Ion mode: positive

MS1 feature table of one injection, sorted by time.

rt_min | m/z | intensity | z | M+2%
17.72 | 595.602 | 5.7e1 | - | -
17.72 | 575.531 | 4.7e1 | - | -
17.72 | 572.504 | 4.3e1 | - | -
17.72 | 706.701 | 4.2e1 | - | -
17.72 | 766.722 | 2.0e1 | - | -
17.72 | 304.973 | 1.2e1 | - | -
17.72 | 652.641 | 5.9e1 | - | -
17.72 | 581.575 | 5.2e1 | - | -
17.72 | 567.570 | 5.0e1 | - | -
17.72 | 714.672 | 4.5e1 | - | -
17.72 | 585.518 | 3.6e1 | - | -
17.72 | 507.474 | 3.1e1 | - | -
17.72 | 693.720 | 2.3e1 | - | -
17.72 | 755.733 | 1.7e1 | - | -
17.73 | 582.593 | 6.8e1 | - | -
17.73 | 638.649 | 6.4e1 | - | -
17.73 | 588.548 | 5.6e1 | - | -
17.73 | 540.560 | 4.8e1 | - | -
17.73 | 690.680 | 4.7e1 | - | -
17.73 | 508.488 | 3.7e1 | - | -
17.73 | 657.611 | 3.7e1 | - | -
17.73 | 496.486 | 3.4e1 | - | -
17.73 | 493.458 | 2.2e1 | - | -
17.73 | 511.506 | 2.1e1 | - | -
17.73 | 215.126 | 2.0e1 | - | -
17.73 | 542.480 | 2.0e1 | - | -
17.73 | 738.699 | 1.9e1 | - | -
17.73 | 480.449 | 1.9e1 | - | -
17.73 | 740.685 | 1.8e1 | - | -
17.73 | 473.398 | 1.4e1 | - | -
17.74 | 605.577 | 6.8e1 | - | -
17.74 | 596.600 | 6.6e1 | - | -
17.74 | 628.582 | 4.4e1 | - | -
17.74 | 684.649 | 3.3e1 | - | -
17.74 | 468.453 | 1.9e1 | - | -
17.74 | 515.423 | 1.5e1 | - | -
17.75 | 672.642 | 5.3e1 | - | -
17.75 | 626.570 | 5.1e1 | - | -
17.75 | 688.668 | 4.6e1 | - | -
17.75 | 661.639 | 4.4e1 | - | -
17.76 | 548.513 | 4.5e1 | - | -
17.76 | 535.504 | 4.2e1 | - | -
17.76 | 573.517 | 4.2e1 | - | -
17.76 | 547.504 | 3.6e1 | - | -
17.76 | 559.499 | 3.1e1 | - | -
17.76 | 597.502 | 2.7e1 | - | -
17.76 | 512.522 | 2.4e1 | - | -
17.76 | 466.445 | 1.8e1 | - | -
17.76 | 401.938 | 1.6e1 | - | -
17.77 | 338.348 | 6.7e1 | - | -
17.77 | 593.574 | 6.7e1 | - | -
17.77 | 568.583 | 6.4e1 | - | -
17.77 | 602.566 | 6.3e1 | - | -
17.77 | 619.596 | 6.1e1 | - | -
17.77 | 644.606 | 5.6e1 | - | -
17.77 | 565.555 | 5.3e1 | - | -
17.77 | 601.545 | 5.0e1 | - | -
17.77 | 658.626 | 4.6e1 | - | -
17.77 | 633.615 | 4.6e1 | - | -
17.77 | 574.530 | 4.4e1 | - | -
17.77 | 533.481 | 3.2e1 | - | -
17.77 | 699.651 | 2.4e1 | - | -
17.77 | 542.564 | 2.2e1 | - | -
17.77 | 232.017 | 1.2e1 | - | -
17.78 | 652.674 | 5.1e1 | - | -
17.78 | 524.518 | 4.5e1 | - | -
17.78 | 560.511 | 4.4e1 | - | -
17.78 | 532.484 | 3.4e1 | - | -
17.78 | 545.468 | 3.1e1 | - | -
17.78 | 736.664 | 1.9e1 | - | -
17.79 | 638.656 | 5.8e1 | - | -
17.79 | 487.832 | 2.5e1 | - | -
17.82 | 486.829 | 6.7e1 | - | -
17.82 | 312.894 | 6.2e1 | - | -
17.82 | 103.509 | 5.9e1 | - | -
17.82 | 190.985 | 5.3e1 | - | -
17.82 | 284.909 | 4.9e1 | - | -
17.82 | 121.962 | 4.7e1 | - | -
17.82 | 100.116 | 3.4e1 | - | -
17.82 | 178.995 | 3.0e1 | - | -
17.83 | 271.898 | 5.8e1 | - | -
17.83 | 359.809 | 2.7e1 | - | -
17.83 | 165.987 | 6.6e1 | - | -
17.83 | 159.972 | 4.8e1 | - | -
17.83 | 246.868 | 4.0e1 | - | -
17.84 | 169.981 | 5.3e1 | - | -
17.85 | 163.994 | 2.4e1 | - | -
17.87 | 171.992 | 3.5e1 | - | -
17.87 | 126.967 | 2.9e1 | - | -
17.88 | 239.894 | 6.9e1 | - | -
17.88 | 262.866 | 3.1e1 | - | -
17.88 | 255.919 | 1.2e1 | - | -
17.89 | 239.898 | 6.5e1 | - | -
17.89 | 254.919 | 5.8e1 | - | -
17.89 | 313.821 | 5.3e1 | - | -
17.89 | 353.836 | 4.1e1 | - | -
17.89 | 354.840 | 3.3e1 | - | -
17.89 | 425.768 | 4.8e1 | - | -
17.89 | 133.931 | 4.8e1 | - | -
17.89 | 293.861 | 3.3e1 | - | -
